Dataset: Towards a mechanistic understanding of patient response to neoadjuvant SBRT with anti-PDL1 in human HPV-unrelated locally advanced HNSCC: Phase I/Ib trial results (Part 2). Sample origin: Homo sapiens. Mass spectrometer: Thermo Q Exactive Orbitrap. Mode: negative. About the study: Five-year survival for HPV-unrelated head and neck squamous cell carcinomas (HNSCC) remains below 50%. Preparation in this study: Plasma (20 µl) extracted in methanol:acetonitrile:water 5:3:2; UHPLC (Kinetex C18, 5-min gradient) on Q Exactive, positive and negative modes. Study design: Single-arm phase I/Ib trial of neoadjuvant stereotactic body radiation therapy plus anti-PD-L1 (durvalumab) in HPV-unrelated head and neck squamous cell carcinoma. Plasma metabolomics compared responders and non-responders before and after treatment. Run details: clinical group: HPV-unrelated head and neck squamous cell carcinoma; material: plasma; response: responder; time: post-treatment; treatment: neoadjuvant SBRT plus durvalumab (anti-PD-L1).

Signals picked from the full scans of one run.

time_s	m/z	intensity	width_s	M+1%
232	150.888	3.8e4	6	-
232	129.018	3.5e4	15	-
232	147.029	3.3e4	9	-
232	201.892	2.6e4	7	-
232	260.818	1.5e4	10	-
232	306.857	1.4e4	8	-
232	171.946	1.3e4	6	-
232	111.007	8.9e4	14	-
232	329.030	6.9e4	14	-
232	242.872	6.5e4	13	-
232	164.010	4.6e4	16	-
232	590.346	2.5e4	6	-
232	604.362	1.9e4	5	-
232	482.254	1.3e4	4	-
232	162.019	1.4e4	26	-
233	118.898	2.8e4	6	-
233	346.056	2.7e4	10	-
233	178.883	1.2e4	6	-
233	152.885	1.0e4	6	-
233	173.008	4.2e4	13	-
233	379.245	3.0e4	5	-
233	595.494	1.6e4	2	-
233	606.341	1.5e4	6	-
233	273.942	1.2e4	7	-
233	311.856	1.1e4	5	-
234	145.013	1.0e4	4	-
234	196.894	4.8e4	10	-
234	202.928	2.3e4	10	-
234	310.854	1.8e4	8	-
234	493.390	1.2e4	2	-
234	275.879	9.0e3	3	-
234	193.023	4.1e4	13	-
234	153.867	9.8e3	6	-
234	216.013	8.0e3	3	-
235	290.945	4.6e4	10	-
235	143.914	4.1e4	11	-
235	140.964	1.2e4	7	-
235	177.040	1.0e4	4	-
235	100.924	9.8e3	2	-
235	78.958	1.4e5	16	-
235	138.889	7.5e4	13	-
235	244.939	4.0e4	9	-
235	161.099	3.5e4	11	-
235	171.910	3.1e4	7	-
235	240.081	1.8e4	13	-
235	236.817	1.4e4	7	-
235	103.029	1.4e4	17	-
235	98.965	1.2e4	10	-
235	219.088	1.0e4	4	-
235	365.003	1.0e4	2	-
235	184.985	1.0e4	12	-
235	175.071	9.8e3	7	-
235	264.952	8.8e3	6	-
235	161.912	1.9e4	10	-
235	176.935	1.8e4	12	-
235	256.820	1.2e4	8	-
235	125.899	1.1e4	6	-
235	149.060	8.6e3	5	-
236	184.954	6.5e4	9	-
236	200.858	1.1e4	9	-
236	341.999	9.3e3	7	-
236	110.969	8.2e3	3	-
236	241.870	8.1e3	3	-
236	217.853	1.2e5	10	-
236	285.083	9.0e4	16	-
236	272.883	8.4e4	17	-
236	292.837	3.5e4	7	-
236	199.170	2.8e4	14	-
236	338.795	2.6e4	12	-
236	218.852	2.5e4	10	-
236	200.949	2.5e4	12	-
236	316.779	2.4e4	5	-
236	256.846	1.8e4	20	-
236	156.959	1.8e4	9	-
236	176.894	1.2e4	12	-
236	210.925	9.0e3	2	-
236	119.932	7.9e3	3	-
236	203.056	7.5e3	2	-
237	346.993	4.8e4	21	-
237	234.819	4.1e4	6	-
237	174.946	3.4e4	35	-
237	334.797	2.5e4	12	-
237	372.808	1.7e4	5	-
237	188.887	1.3e4	27	-
237	632.171	9.6e3	4	-
237	239.105	8.6e3	2	-
237	336.795	1.5e4	11	-
238	199.850	1.1e4	8	-
238	123.007	1.0e4	7	-
239	214.859	5.0e4	9	-
239	340.796	3.8e4	11	22
239	337.796	2.9e4	12	-
239	207.105	2.9e4	21	-
239	115.989	2.0e4	24	-
239	131.043	1.7e4	20	-
239	80.010	1.3e4	16	-
239	177.902	1.1e4	5	-
239	442.016	1.1e4	4	-
239	144.976	9.0e3	6	-
239	141.985	8.4e3	5	-
239	339.796	2.3e4	10	-
239	117.002	1.7e4	22	-
239	159.939	8.7e3	5	-
240	96.976	3.5e4	31	-
240	190.887	1.9e4	27	-
240	136.990	1.2e4	2	-
240	116.078	9.8e3	21	-
240	89.013	8.5e4	23	-
240	131.060	9.5e3	11	-
240	154.927	1.3e4	22	-
240	158.949	1.2e4	13	-
240	93.021	9.6e3	11	-
240	98.954	8.4e3	3	-
241	195.905	1.8e5	17	-
241	426.022	3.7e4	28	-
241	187.888	1.0e4	17	-
241	312.927	1.0e4	9	-
241	172.070	9.9e3	3	-
241	119.043	1.5e4	19	-
241	434.724	1.4e4	17	-
241	291.083	1.3e4	13	-
241	122.974	1.1e4	33	-
241	338.988	9.5e3	4	-
241	155.107	8.9e3	11	-
241	101.974	8.1e3	3	-
242	115.029	3.2e4	23	-
242	152.885	9.4e3	4	-
242	149.082	8.0e3	5	-
243	192.910	6.4e4	16	-
243	92.032	6.4e4	22	-
243	196.909	3.8e4	22	-
243	505.988	3.6e4	9	-
243	108.044	2.1e4	29	-
243	146.054	1.9e4	12	-
243	214.073	1.7e4	16	-
243	121.059	1.7e4	15	-
243	369.982	1.7e4	10	-
243	169.051	1.6e4	13	-
243	228.088	1.4e4	12	-
243	204.088	1.2e4	14	-
243	232.978	1.1e4	21	-
243	200.910	1.0e4	10	-
243	163.050	9.0e3	19	-
243	125.059	8.4e3	3	-
243	100.984	8.3e4	18	-
243	83.032	3.8e4	27	-
243	178.972	1.1e4	21	-
243	184.889	9.9e3	5	-
243	151.069	8.9e3	10	-
244	162.077	1.4e4	13	-
244	131.035	1.4e5	12	-
244	202.073	2.7e4	13	-
244	180.925	1.9e4	7	-
244	142.019	1.8e4	10	-
244	219.088	1.7e4	16	-
244	155.035	1.6e4	16	-
244	152.082	1.6e4	16	-
244	176.082	1.5e4	19	-
244	203.057	1.4e4	14	-
244	172.051	1.4e4	15	-
244	181.072	1.4e4	13	-
244	196.062	1.3e4	14	-
244	170.046	1.1e4	7	-
244	230.104	1.1e4	8	-
244	402.994	1.0e4	3	-
244	164.065	9.7e3	12	-
244	243.099	9.3e3	3	-
244	144.110	8.9e3	7	-
244	172.070	8.8e3	3	-
244	255.100	8.8e3	3	-
244	197.082	8.5e3	6	-
245	190.073	2.6e4	12	-
245	273.883	1.9e4	18	-
245	118.950	1.5e4	16	-
245	188.057	1.3e4	12	-
245	199.062	8.9e3	13	-
245	351.012	8.5e3	5	-
245	111.055	3.0e4	25	-
245	181.008	2.4e4	9	-
245	174.886	1.8e4	15	-
245	192.077	1.4e4	17	-
245	222.936	1.4e4	8	-
245	368.984	1.1e4	5	-
245	200.057	1.0e4	11	-
245	246.981	9.7e3	4	-
245	248.978	9.3e3	8	-
245	156.964	7.8e3	3	-
245	145.040	7.5e3	3	-
245	134.972	1.2e5	14	-
245	99.005	1.0e5	18	-
245	176.983	7.3e4	14	-
245	213.001	5.1e4	17	-
245	166.993	5.1e4	8	-
245	144.922	4.9e4	25	-
245	218.949	4.8e4	7	-
245	138.909	3.8e4	19	-
245	74.960	3.7e4	16	-
245	92.927	3.0e4	13	-
245	204.970	2.5e4	6	-
245	240.945	2.5e4	14	-
245	178.902	2.5e4	9	-
245	193.072	2.4e4	17	-
245	151.061	2.1e4	13	-
245	156.954	2.0e4	13	-
245	188.938	1.8e4	8	-
245	280.989	1.7e4	8	-
245	184.915	1.7e4	13	-
245	94.924	1.6e4	16	-
245	220.913	1.6e4	10	-
245	150.961	1.5e4	7	-
245	122.966	1.5e4	8	-
245	228.931	1.4e4	7	-
245	198.965	1.4e4	13	-
245	164.977	1.4e4	6	-
245	128.979	1.3e4	7	-
245	124.058	1.2e4	21	-
245	141.984	1.2e4	16	-
245	166.956	1.1e4	8	-
245	118.968	1.0e4	9	-
245	123.066	1.0e4	20	-
245	101.932	9.3e3	3	-
245	149.071	9.0e3	8	-
245	244.874	8.8e3	6	-
245	93.021	7.5e3	3	-
245	138.055	6.8e3	3	-
246	152.977	8.7e4	7	-
246	156.920	5.5e4	22	-
246	190.954	4.7e4	8	-
246	162.959	4.4e4	8	-
246	164.956	3.8e4	10	-
246	116.971	2.5e4	14	-
246	128.958	2.3e4	12	-
246	96.044	2.2e4	31	-
246	76.957	1.5e4	16	-
246	208.920	1.2e4	7	-
246	210.925	1.2e4	16	-
246	178.962	1.2e4	16	-
246	114.988	1.2e4	13	-
246	176.057	1.2e4	14	-
246	234.983	1.1e4	11	-
246	92.013	1.1e4	15	-
246	119.034	1.1e4	6	-
246	232.965	2.5e4	8	-
247	182.988	1.0e4	5	-
247	134.046	8.4e3	9	-
247	187.062	3.9e4	15	-
247	254.961	1.8e4	14	-
247	196.072	1.1e4	21	-
248	163.061	1.2e5	16	-
248	162.066	7.2e4	15	-
248	175.061	6.9e4	15	-
248	146.035	4.8e4	15	-
248	178.061	4.3e4	18	-
248	206.897	3.5e4	8	-
248	113.988	2.5e4	11	-
248	191.056	2.4e4	19	-
248	180.077	2.1e4	13	-
248	194.988	1.7e4	7	-
248	129.044	1.4e4	19	-
248	149.054	1.3e4	17	-
248	217.072	1.2e4	8	-
248	154.935	1.0e4	17	-
248	156.997	8.1e3	4	-
248	213.185	7.7e3	3	-
248	164.963	1.0e4	9	-
248	102.955	7.7e4	13	-
248	94.028	4.6e4	19	-
248	160.050	4.6e4	16	-
248	152.938	2.7e4	12	-
248	104.952	2.5e4	11	-
248	238.833	2.4e4	22	-
248	125.054	1.8e4	14	-
248	180.972	1.8e4	11	-
248	168.077	1.6e4	18	-
248	158.035	1.5e4	14	-
248	167.056	1.2e4	17	-
248	155.946	1.1e4	12	-
248	119.035	1.1e4	6	-
248	145.097	1.0e4	15	-
248	126.066	9.4e3	10	-
248	110.071	8.9e3	8	-
248	188.093	8.7e3	4	-
248	131.081	8.3e3	16	-
248	142.982	7.8e3	4	-
249	148.050	1.8e5	18	-
249	121.039	9.6e4	22	-
249	149.046	5.9e4	16	-
249	135.055	5.2e4	17	-
249	166.061	4.5e4	18	-
249	161.046	4.0e4	19	-
249	184.949	2.7e4	10	-
249	179.056	2.7e4	15	-
249	176.046	1.8e4	16	-
249	153.066	1.5e4	22	-
249	157.011	1.2e4	11	-
249	139.061	1.2e4	14	-
249	163.966	1.1e4	13	-
249	142.948	1.0e4	8	-
249	184.889	7.3e3	29	-
249	112.050	1.3e4	17	-
249	190.061	1.3e4	19	-
251	93.021	6.6e3	5	-
252	194.939	1.5e4	10	-
252	123.038	1.4e4	9	-
252	194.056	1.4e4	13	-
252	189.041	8.5e3	5	-
252	125.023	7.2e3	5	-
252	223.083	6.8e3	4	-
252	118.028	6.6e3	4	-
252	248.978	6.3e3	5	-
253	231.937	2.9e4	19	-
253	173.956	2.8e4	32	-
253	137.045	2.3e4	19	-
253	126.038	9.7e3	15	-
253	402.994	9.5e3	16	-
253	434.724	9.2e3	9	-
253	142.982	9.2e3	18	-
253	209.067	8.6e3	12	-
253	118.950	8.2e3	5	-
253	253.217	6.6e3	8	-
253	156.943	5.8e3	7	-
254	218.963	1.4e4	30	-
255	169.122	6.8e3	5	-
256	152.034	7.9e3	9	-
256	253.865	7.5e3	4	-
257	134.046	5.0e3	6	-
258	124.998	6.6e3	4	-
258	178.858	5.7e3	4	-
258	107.995	7.9e3	4	-
258	206.905	6.3e3	4	-
258	217.072	5.4e3	7	-
259	256.865	7.6e3	26	-
259	159.040	6.8e3	8	-
259	139.039	6.0e3	10	-
259	174.933	6.0e3	4	-
259	142.995	5.8e3	4	-
259	98.011	5.5e3	8	-
259	118.028	4.8e3	8	-
259	338.988	8.0e3	20	-
259	105.029	4.6e3	4	-
260	254.865	6.3e3	2	-
260	130.956	6.2e3	9	-
260	130.086	5.7e3	4	-
261	129.018	1.3e4	6	-
261	294.831	7.5e3	12	-
261	83.012	6.9e3	7	-
261	183.933	4.5e3	4	-
261	144.110	4.9e3	5	-
262	285.942	5.7e3	5	-
262	222.884	4.8e3	4	-
263	113.925	5.6e3	12	-
263	231.123	5.3e3	3	-
263	126.864	4.3e3	4	-
263	198.953	1.4e4	17	-
263	133.013	7.4e3	22	-
264	212.849	9.0e3	19	-
264	133.922	7.9e3	37	-
264	173.056	7.5e3	8	-
264	104.011	5.8e3	3	-
264	124.058	5.6e3	5	-
265	129.018	1.1e4	2	-
265	171.040	7.4e3	20	-
265	152.034	4.8e3	4	-
265	124.003	4.7e3	8	-
266	214.949	5.5e3	8	-
267	130.086	6.7e3	11	-
267	115.002	6.6e3	9	-
267	266.834	5.7e3	17	-
267	158.071	4.3e3	4	-
267	131.045	9.8e3	18	-
267	129.018	9.6e3	2	-
267	178.858	7.6e3	7	-
267	210.848	7.3e3	6	-
267	154.050	6.1e3	7	-
267	123.007	5.9e3	23	-
267	137.071	5.7e3	28	-
267	133.059	5.7e3	2	-
267	100.014	5.4e3	5	-
267	172.061	5.3e3	5	-
267	183.933	5.2e3	4	-
267	83.049	5.1e3	6	-
267	150.001	5.0e3	8	-
267	128.009	5.0e3	6	-
267	128.003	4.8e3	7	-
268	177.859	1.0e4	20	-
268	174.860	9.7e3	11	-
268	147.019	7.0e3	20	-
268	201.077	6.7e3	5	-
268	242.825	6.6e3	5	-
268	144.110	6.6e3	8	-
268	134.046	6.3e3	24	-
268	156.056	6.1e3	13	-
268	138.055	5.1e3	8	-
268	434.724	5.0e3	4	-
268	154.013	5.0e3	8	-
268	285.989	4.6e3	4	-
268	377.005	6.8e3	6	-
269	126.943	4.9e3	3	-
270	145.014	5.4e3	9	-
271	143.035	6.5e3	6	-
